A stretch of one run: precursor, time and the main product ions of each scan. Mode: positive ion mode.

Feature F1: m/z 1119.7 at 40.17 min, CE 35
mz,intensity
584.3,38
649.5,37
810.4,100
838.9,30
1006.4,26
1008.7,48
1057.9,60
1061.9,42
1091.6,43
1092.7,23

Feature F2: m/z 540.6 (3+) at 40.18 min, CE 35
mz,intensity
197.4,30
226.3,45
268.4,26
301.0,31
327.2,81
341.4,47
513.5,27
522.6,100
524.1,29
811.3,30

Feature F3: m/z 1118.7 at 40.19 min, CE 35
mz,intensity
472.3,25
488.1,17
615.3,53
852.1,16
956.5,47
962.3,64
966.5,45
1009.1,100
1055.8,80
1060.5,61

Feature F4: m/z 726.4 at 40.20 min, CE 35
mz,intensity
474.0,12
500.7,13
596.5,24
613.3,100
614.4,29
627.4,50
628.6,16
675.0,11
707.4,47
708.3,19

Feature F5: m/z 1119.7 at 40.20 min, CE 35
mz,intensity
470.4,41
659.4,70
777.3,64
795.9,82
877.5,37
945.4,51
1008.8,76
1031.5,48
1088.2,100
1091.5,88

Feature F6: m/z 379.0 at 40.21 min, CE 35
mz,intensity
309.9,33
311.1,100

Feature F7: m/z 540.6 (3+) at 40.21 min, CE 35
mz,intensity
197.4,20
327.4,20
398.5,21
457.7,20
496.9,27
504.4,21
522.6,71
523.5,72
592.1,28
736.3,100

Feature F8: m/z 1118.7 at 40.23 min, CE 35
mz,intensity
667.3,50
702.4,30
725.3,18
760.7,68
809.0,20
837.9,100
881.8,27
1001.7,30
1008.6,16
1060.6,35

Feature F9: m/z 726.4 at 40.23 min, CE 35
mz,intensity
513.6,8
595.4,7
596.4,18
609.6,14
613.4,100
614.5,15
627.4,23
628.5,22
665.8,7
707.9,43

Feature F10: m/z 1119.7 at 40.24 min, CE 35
mz,intensity
477.0,44
484.9,46
771.8,59
776.1,38
829.8,100
859.2,29
861.1,40
956.8,59
1091.5,55
1092.4,38

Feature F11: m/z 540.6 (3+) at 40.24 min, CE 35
mz,intensity
213.1,67
240.2,96
259.1,68
309.4,67
318.9,49
327.3,66
372.9,49
410.3,91
517.0,100
524.4,97

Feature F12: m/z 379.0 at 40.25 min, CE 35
mz,intensity
310.0,33
311.0,100

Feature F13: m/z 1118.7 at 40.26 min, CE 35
mz,intensity
550.7,39
587.8,27
682.3,23
810.7,39
827.3,18
877.4,25
931.0,17
947.5,20
956.3,100
986.6,27

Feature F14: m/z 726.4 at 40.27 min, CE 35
mz,intensity
595.5,8
596.4,24
609.3,25
613.4,100
614.4,8
627.4,25
628.7,7
690.3,6
707.7,22
708.4,14

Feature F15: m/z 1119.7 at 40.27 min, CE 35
mz,intensity
449.4,19
592.7,52
695.4,24
810.3,33
828.1,17
860.2,24
957.2,44
1033.4,26
1089.4,33
1091.8,100

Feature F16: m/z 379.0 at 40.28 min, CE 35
mz,intensity
310.0,30
311.0,100

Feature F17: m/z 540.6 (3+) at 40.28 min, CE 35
mz,intensity
339.2,62
438.2,19
460.4,47
483.5,46
485.3,24
507.6,29
514.6,29
522.5,28
523.2,100
736.0,61

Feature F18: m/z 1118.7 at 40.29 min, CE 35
mz,intensity
400.3,35
654.6,85
806.8,44
909.6,25
956.1,26
988.6,45
1074.4,29
1082.5,100
1100.9,61
1102.1,23

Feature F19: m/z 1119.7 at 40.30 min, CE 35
mz,intensity
391.3,13
768.4,22
777.0,13
910.5,51
988.4,12
1007.5,19
1075.9,20
1086.8,48
1090.1,40
1091.5,100

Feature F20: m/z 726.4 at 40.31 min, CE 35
mz,intensity
311.0,8
371.0,6
596.5,38
609.3,7
613.4,100
614.2,12
627.4,59
628.5,8
707.4,17
708.2,23

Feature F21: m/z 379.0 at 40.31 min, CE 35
mz,intensity
310.1,40
311.0,100

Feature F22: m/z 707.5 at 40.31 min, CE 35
mz,intensity
539.5,4
577.5,5
595.6,100
609.3,4
613.6,6
675.4,3
689.5,2

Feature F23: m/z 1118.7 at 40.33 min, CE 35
mz,intensity
654.5,27
757.6,23
775.4,55
809.5,22
840.0,18
890.4,62
924.5,20
956.6,100
1060.2,34
1062.3,52

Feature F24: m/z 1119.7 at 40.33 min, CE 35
mz,intensity
381.3,65
728.3,91
828.7,58
833.6,63
857.3,86
875.3,96
887.6,81
890.3,90
1075.7,100
1091.6,99

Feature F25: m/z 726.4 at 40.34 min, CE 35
mz,intensity
313.3,5
327.3,6
596.5,39
613.4,100
614.3,28
627.4,35
628.6,6
645.5,6
707.2,11
708.3,19

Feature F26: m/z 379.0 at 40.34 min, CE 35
mz,intensity
309.9,34
310.9,100

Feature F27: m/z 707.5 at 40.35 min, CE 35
mz,intensity
521.4,3
539.5,3
577.4,4
595.4,100
609.4,4
613.6,5
689.4,4

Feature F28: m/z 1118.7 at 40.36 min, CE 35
mz,intensity
638.3,39
705.3,66
794.5,32
827.6,30
877.4,35
956.2,100
1005.7,24
1025.5,44
1091.8,26
1100.6,46

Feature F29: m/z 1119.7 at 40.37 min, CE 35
mz,intensity
636.5,63
734.6,37
863.1,79
950.0,50
957.5,100
990.5,47
1029.0,49
1061.9,42
1090.5,57
1091.7,69

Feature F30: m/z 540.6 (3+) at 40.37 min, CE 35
mz,intensity
481.6,9
485.2,31
491.7,50
498.5,12
512.2,9
519.0,14
522.6,34
526.0,12
582.9,21
736.7,100

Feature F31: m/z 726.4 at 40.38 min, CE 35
mz,intensity
431.2,7
524.4,8
596.5,30
597.3,8
609.3,15
613.4,100
614.3,29
627.5,55
628.6,10
707.8,40

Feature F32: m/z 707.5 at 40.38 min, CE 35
mz,intensity
503.2,3
539.4,3
577.5,3
595.5,100
609.5,5
613.5,8
689.4,4

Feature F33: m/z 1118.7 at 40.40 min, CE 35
mz,intensity
491.5,27
512.4,58
609.3,20
666.5,30
739.4,62
809.6,100
956.5,90
963.0,22
978.6,49
1061.7,29

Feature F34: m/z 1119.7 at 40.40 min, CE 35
mz,intensity
706.8,63
764.2,38
799.6,50
828.2,56
911.5,36
942.5,38
948.8,45
1059.9,34
1089.8,51
1101.6,100

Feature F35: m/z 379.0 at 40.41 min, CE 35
mz,intensity
310.0,32
311.0,100

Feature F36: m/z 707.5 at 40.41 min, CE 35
mz,intensity
413.2,2
577.4,3
595.6,100
609.4,3
613.6,6
689.5,4

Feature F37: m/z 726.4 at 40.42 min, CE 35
mz,intensity
329.0,13
565.6,10
595.5,12
596.5,21
613.5,100
614.7,15
627.4,35
628.5,23
682.3,10
708.1,14

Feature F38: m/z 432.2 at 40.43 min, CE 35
mz,intensity
397.2,4
415.0,100

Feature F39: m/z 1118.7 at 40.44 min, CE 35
mz,intensity
668.3,33
669.5,42
681.3,34
863.2,100
957.4,30
986.6,36
1043.6,42
1060.5,50
1063.8,24
1099.7,65

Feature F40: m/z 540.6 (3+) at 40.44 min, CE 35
mz,intensity
191.0,14
287.9,22
315.2,16
449.4,15
512.3,16
522.5,100
523.2,19
526.2,23
553.1,16
722.5,30

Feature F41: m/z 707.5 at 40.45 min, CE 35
mz,intensity
493.4,2
539.8,2
595.5,100
609.4,2
613.6,6
689.7,3

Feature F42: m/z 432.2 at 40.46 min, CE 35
mz,intensity
397.1,2
415.0,100

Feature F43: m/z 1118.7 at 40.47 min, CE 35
mz,intensity
722.3,52
766.4,58
809.6,40
846.6,100
938.5,31
956.4,90
962.7,68
992.5,76
1075.7,93
1089.6,32

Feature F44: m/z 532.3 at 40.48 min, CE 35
mz,intensity
251.2,60
261.3,68
307.1,91
374.1,53
402.0,58
403.9,81
418.4,56
476.4,100
485.3,47
492.7,54

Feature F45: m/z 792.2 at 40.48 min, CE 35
mz,intensity
308.1,35
309.2,9
310.1,41
375.9,45
376.9,59
378.0,100
661.3,6
679.3,7
773.2,7
774.3,6

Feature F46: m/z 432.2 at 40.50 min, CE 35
mz,intensity
415.0,100

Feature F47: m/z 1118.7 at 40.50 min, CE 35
mz,intensity
334.2,15
392.2,17
703.5,22
827.7,13
832.6,68
956.1,100
1075.4,31
1083.8,26
1100.4,22

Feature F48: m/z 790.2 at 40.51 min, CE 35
mz,intensity
266.1,2
308.0,37
371.1,2
375.9,100
553.6,2
554.4,3
677.6,2
678.5,2
771.6,2

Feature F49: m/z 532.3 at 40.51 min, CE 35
mz,intensity
218.1,47
235.4,80
412.1,67
429.3,45
452.4,42
455.6,49
469.2,100
475.3,68
514.5,70
532.4,75

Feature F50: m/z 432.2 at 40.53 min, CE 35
mz,intensity
415.1,100

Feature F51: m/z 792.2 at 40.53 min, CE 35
mz,intensity
308.0,26
309.0,7
310.1,42
375.8,43
377.0,40
378.0,100
679.5,5
680.5,7
773.2,6
774.2,11

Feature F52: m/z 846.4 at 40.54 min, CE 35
mz,intensity
665.5,35
683.5,54
715.7,47
716.4,31
734.6,35
772.1,71
813.3,100
814.3,74
827.3,36
828.6,71

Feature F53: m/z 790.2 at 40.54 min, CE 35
mz,intensity
244.0,2
266.0,3
308.0,29
375.8,100
462.9,4
472.3,2
558.6,3
692.7,2
771.4,4
772.4,2

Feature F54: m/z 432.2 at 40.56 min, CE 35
mz,intensity
415.0,100

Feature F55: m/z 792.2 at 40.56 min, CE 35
mz,intensity
308.0,24
309.0,4
310.0,29
375.9,40
376.9,31
377.9,100
535.2,7
559.5,5
773.3,14
774.5,7

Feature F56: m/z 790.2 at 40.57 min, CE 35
mz,intensity
308.1,28
375.9,100
549.4,2
553.9,4
558.6,3
659.2,2
677.4,4
740.5,2
771.3,3
772.6,2

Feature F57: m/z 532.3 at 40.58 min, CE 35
mz,intensity
235.0,25
264.0,25
307.3,33
396.6,36
398.0,48
429.5,38
440.4,27
469.3,48
500.2,80
532.1,100

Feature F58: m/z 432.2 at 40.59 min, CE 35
mz,intensity
413.6,3
415.1,100

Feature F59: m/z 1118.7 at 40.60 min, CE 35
mz,intensity
553.5,43
566.0,100
609.1,64
663.8,61
667.5,24
818.3,27
890.5,54
1008.9,26
1091.5,31
1101.5,50

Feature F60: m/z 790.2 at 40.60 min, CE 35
mz,intensity
307.9,29
375.4,14
376.0,100
553.1,4
554.3,4
558.8,7
677.5,3
678.6,3
771.2,6
772.3,5

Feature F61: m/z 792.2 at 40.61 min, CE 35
mz,intensity
308.0,15
309.9,37
376.0,15
377.3,27
378.0,100
629.3,6
679.2,6
680.5,7
773.4,5
774.3,8

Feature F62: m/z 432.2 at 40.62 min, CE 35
mz,intensity
397.2,2
414.4,11
415.2,100

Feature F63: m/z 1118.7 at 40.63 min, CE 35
mz,intensity
800.3,100
874.9,44
876.4,40
947.2,82
956.3,55
1008.4,68
1091.0,62
1092.0,64
1100.2,72

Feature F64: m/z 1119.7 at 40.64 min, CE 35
mz,intensity
777.3,57
787.5,44
833.7,33
962.7,100
972.7,27
993.3,47
1061.8,27
1091.7,27
1093.2,29
1101.6,41

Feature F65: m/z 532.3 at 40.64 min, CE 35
mz,intensity
285.3,33
340.4,32
355.4,59
412.2,78
415.1,40
455.4,49
458.4,49
504.2,42
514.7,45
516.9,100

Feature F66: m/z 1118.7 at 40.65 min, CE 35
mz,intensity
588.4,66
609.5,93
654.5,100
827.5,46
908.6,54
932.2,78
1021.4,28
1075.9,41
1091.6,51

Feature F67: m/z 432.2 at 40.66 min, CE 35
mz,intensity
169.2,9
221.3,13
245.2,9
259.2,9
288.4,21
335.1,10
336.2,15
384.2,15
414.3,78
415.1,100

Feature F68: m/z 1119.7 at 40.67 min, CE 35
mz,intensity
587.3,64
745.5,37
759.3,35
761.4,38
768.5,100
858.2,56
859.8,57
860.5,37
945.7,36
1073.6,50

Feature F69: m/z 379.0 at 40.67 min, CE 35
mz,intensity
310.0,31
311.0,100

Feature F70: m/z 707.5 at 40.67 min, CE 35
mz,intensity
521.5,4
539.4,3
577.4,3
595.5,100
609.5,4
613.4,6
675.3,3

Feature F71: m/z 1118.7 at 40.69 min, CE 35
mz,intensity
582.5,60
697.6,100
736.6,60
776.5,21
809.3,37
1100.7,91

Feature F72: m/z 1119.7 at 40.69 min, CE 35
mz,intensity
488.5,22
621.2,100
737.3,33
777.6,20
948.7,22
1008.9,24
1009.8,37
1059.7,35
1075.6,68
1091.9,64

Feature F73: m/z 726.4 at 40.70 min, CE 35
mz,intensity
333.2,8
414.2,10
429.3,10
596.4,15
613.4,100
614.3,19
627.5,25
628.3,14
707.3,28
708.3,28

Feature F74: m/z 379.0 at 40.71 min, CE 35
mz,intensity
310.0,32
311.0,100

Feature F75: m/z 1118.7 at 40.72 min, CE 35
mz,intensity
388.5,14
405.3,56
584.6,45
687.4,100
860.3,99
984.5,38
1058.4,46
1059.5,33
1084.6,24
1090.2,11

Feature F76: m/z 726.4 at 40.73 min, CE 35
mz,intensity
328.4,12
596.5,41
609.6,13
612.7,19
613.5,100
627.5,63
628.6,42
698.4,11
707.6,24
708.5,29

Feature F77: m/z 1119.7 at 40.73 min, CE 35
mz,intensity
524.9,71
649.2,100
654.5,60
681.2,62
782.7,65
796.5,55
800.4,60
898.1,93
1058.9,64
1091.5,77

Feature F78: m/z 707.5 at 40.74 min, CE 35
mz,intensity
521.4,2
558.8,2
559.6,3
577.4,2
595.5,100
609.4,3
613.5,6
689.4,3

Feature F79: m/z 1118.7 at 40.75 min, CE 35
mz,intensity
668.3,78
739.7,18
890.5,21
895.7,69
1089.6,75
1090.5,9
1100.3,100

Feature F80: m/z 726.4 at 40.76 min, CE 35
mz,intensity
333.4,18
596.7,23
609.2,18
613.3,100
614.0,16
614.6,21
627.4,43
631.7,16
707.5,38
708.4,14

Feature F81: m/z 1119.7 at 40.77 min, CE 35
mz,intensity
754.7,91
830.0,100
834.5,17
877.9,42
917.6,23
948.9,37
957.2,45
980.5,25
1000.2,58
1091.5,34

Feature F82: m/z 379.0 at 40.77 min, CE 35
mz,intensity
310.0,43
311.0,100

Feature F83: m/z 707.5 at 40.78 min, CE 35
mz,intensity
521.5,3
539.5,2
577.6,2
595.5,100
609.4,3
613.6,10
689.6,4

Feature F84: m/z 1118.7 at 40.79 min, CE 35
mz,intensity
502.2,22
621.3,49
666.4,100
812.5,39
1075.7,63
1091.7,71

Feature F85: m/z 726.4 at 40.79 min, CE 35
mz,intensity
329.1,9
596.4,45
609.2,17
612.2,11
613.4,100
627.4,35
628.5,10
631.8,9
707.5,12
708.2,23

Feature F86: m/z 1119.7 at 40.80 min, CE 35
mz,intensity
345.5,100
777.0,90
841.3,48
930.7,47
946.7,39
987.4,23
990.5,63
1008.5,96
1062.4,55
1091.6,87

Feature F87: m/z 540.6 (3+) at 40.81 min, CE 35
mz,intensity
327.2,4
453.6,3
476.2,4
491.5,14
509.7,25
510.5,5
525.8,16
679.9,5
736.2,100
737.0,45

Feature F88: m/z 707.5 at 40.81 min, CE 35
mz,intensity
521.6,3
539.7,4
559.6,3
577.4,3
595.5,100
609.4,3
613.6,4
675.5,3
689.5,5

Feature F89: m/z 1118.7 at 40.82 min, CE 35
mz,intensity
515.2,100
719.5,55
816.3,38
906.8,37
956.3,76
990.8,30
1006.9,86
1061.6,27
1088.4,26
1091.6,44

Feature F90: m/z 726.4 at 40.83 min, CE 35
mz,intensity
333.1,11
596.0,29
596.6,32
613.3,100
614.3,25
627.5,38
628.4,14
629.1,8
707.6,31
708.4,27

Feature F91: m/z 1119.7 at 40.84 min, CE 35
mz,intensity
588.7,63
753.7,57
777.3,53
794.6,41
828.7,39
963.5,47
964.6,85
977.4,100
1008.5,66
1101.0,97

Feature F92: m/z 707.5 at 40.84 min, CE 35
mz,intensity
487.3,2
521.4,4
595.4,100
609.3,4
613.5,4
689.4,6

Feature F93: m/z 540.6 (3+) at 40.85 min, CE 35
mz,intensity
177.4,20
327.2,48
340.4,53
357.4,35
490.3,19
491.2,31
495.2,20
522.3,100
682.3,24
1152.2,20

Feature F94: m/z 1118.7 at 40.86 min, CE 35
mz,intensity
761.6,40
797.3,29
865.6,28
922.5,19
939.8,47
963.0,17
1008.4,100
1086.4,36
1087.1,57
1101.8,65

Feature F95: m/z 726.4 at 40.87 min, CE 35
mz,intensity
469.1,5
557.4,5
596.3,19
608.7,5
613.4,100
614.5,23
627.4,19
685.6,9
707.4,22
708.3,12

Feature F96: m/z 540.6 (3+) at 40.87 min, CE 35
mz,intensity
197.1,79
294.2,33
314.6,57
327.1,41
351.3,40
378.9,71
408.3,48
412.4,37
498.2,68
525.6,100

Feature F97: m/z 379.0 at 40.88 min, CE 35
mz,intensity
309.9,28
310.9,100

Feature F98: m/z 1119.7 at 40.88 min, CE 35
mz,intensity
654.6,36
673.2,45
799.5,53
978.5,39
1008.8,31
1023.7,50
1061.4,46
1087.2,48
1091.4,100
1101.7,52

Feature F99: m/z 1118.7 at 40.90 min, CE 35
mz,intensity
367.0,38
616.0,40
722.3,55
827.3,69
859.0,31
955.5,85
1034.8,66
1091.6,100
1100.7,35

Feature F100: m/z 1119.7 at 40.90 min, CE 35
mz,intensity
626.7,37
691.4,100
862.4,30
894.2,20
991.6,49
1008.6,62
1019.8,26
1075.5,34
1076.2,91
1091.6,87

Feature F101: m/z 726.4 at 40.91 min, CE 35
mz,intensity
596.0,13
596.6,15
612.8,9
613.4,100
614.5,19
627.3,50
628.3,12
685.7,8
707.3,21
708.4,21

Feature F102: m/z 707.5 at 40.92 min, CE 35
mz,intensity
395.4,2
521.4,7
539.8,3
577.6,6
595.5,100
597.3,2
609.6,4
613.5,6
689.5,7

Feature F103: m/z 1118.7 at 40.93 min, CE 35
mz,intensity
602.4,42
609.2,34
644.2,76
763.2,70
833.2,47
849.8,100
946.2,53
963.0,46
1091.9,36
1100.8,39

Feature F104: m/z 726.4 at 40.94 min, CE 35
mz,intensity
334.2,10
596.4,21
597.5,10
608.8,10
609.5,19
613.4,100
614.5,18
627.3,22
707.3,18
708.4,28

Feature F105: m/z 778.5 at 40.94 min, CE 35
mz,intensity
441.3,28
500.4,76
518.3,40
532.0,23
554.7,23
559.5,56
588.7,28
665.4,36
760.2,100
765.7,22

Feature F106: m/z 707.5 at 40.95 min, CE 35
mz,intensity
503.4,2
521.5,2
559.6,2
595.0,7
595.6,100
609.4,8
613.5,6
689.2,5

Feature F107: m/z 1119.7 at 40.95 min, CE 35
mz,intensity
526.2,64
665.3,56
730.7,48
779.7,62
826.8,47
1001.4,45
1008.3,43
1065.3,76
1091.5,100
1092.3,75

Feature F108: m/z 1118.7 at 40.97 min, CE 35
mz,intensity
681.7,77
794.3,26
809.1,42
911.5,27
938.2,85
975.0,100
1008.7,65
1020.1,68
1075.7,37
1090.0,20

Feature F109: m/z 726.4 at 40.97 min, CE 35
mz,intensity
469.4,15
474.2,12
596.5,55
611.6,11
613.5,100
614.6,25
627.6,37
628.5,21
707.2,18
708.2,20

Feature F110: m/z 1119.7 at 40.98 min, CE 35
mz,intensity
479.5,38
576.4,40
669.4,70
733.6,41
776.4,67
910.8,83
1008.6,75
1039.0,99
1087.0,100
1091.9,79

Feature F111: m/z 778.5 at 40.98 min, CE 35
mz,intensity
500.4,100
518.5,49
559.8,17
578.6,16
665.4,16
666.6,20
680.3,52
702.9,17
759.1,15
760.1,68

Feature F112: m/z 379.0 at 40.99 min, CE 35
mz,intensity
310.0,29
311.0,100

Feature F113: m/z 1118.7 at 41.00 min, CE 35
mz,intensity
610.7,100
722.5,15
776.5,29
782.2,39
866.3,9
877.4,23
962.8,19
1007.5,6
1100.6,18
1110.8,9

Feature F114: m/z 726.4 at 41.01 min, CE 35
mz,intensity
526.3,8
596.3,38
609.2,14
613.5,100
614.4,14
627.5,18
628.4,7
645.9,9
703.4,6
707.5,25

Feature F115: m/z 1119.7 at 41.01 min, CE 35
mz,intensity
583.6,37
722.2,54
777.4,46
779.5,39
788.1,53
833.9,27
868.4,51
999.5,42
1061.6,99
1091.3,100

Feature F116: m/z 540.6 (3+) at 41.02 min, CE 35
mz,intensity
308.1,25
317.7,36
326.9,46
452.7,33
454.1,27
478.6,42
479.2,33
480.2,26
522.3,100
525.0,23

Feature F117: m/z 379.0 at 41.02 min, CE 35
mz,intensity
310.0,31
310.9,100

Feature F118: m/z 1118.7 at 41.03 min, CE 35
mz,intensity
572.3,74
722.6,39
822.7,24
829.6,100
988.3,56
994.5,47
1043.0,55
1059.6,37
1064.0,25
1101.1,33

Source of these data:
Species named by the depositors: Brassica oleracea var. capitata
Instrument: LTQ-FT (Thermo Fisher Scientific)
Sample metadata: cultivar: YR Seisyun; tissue: leaf; treatment: 6t compost; organism: Brassica oleracea var. capitata
Title: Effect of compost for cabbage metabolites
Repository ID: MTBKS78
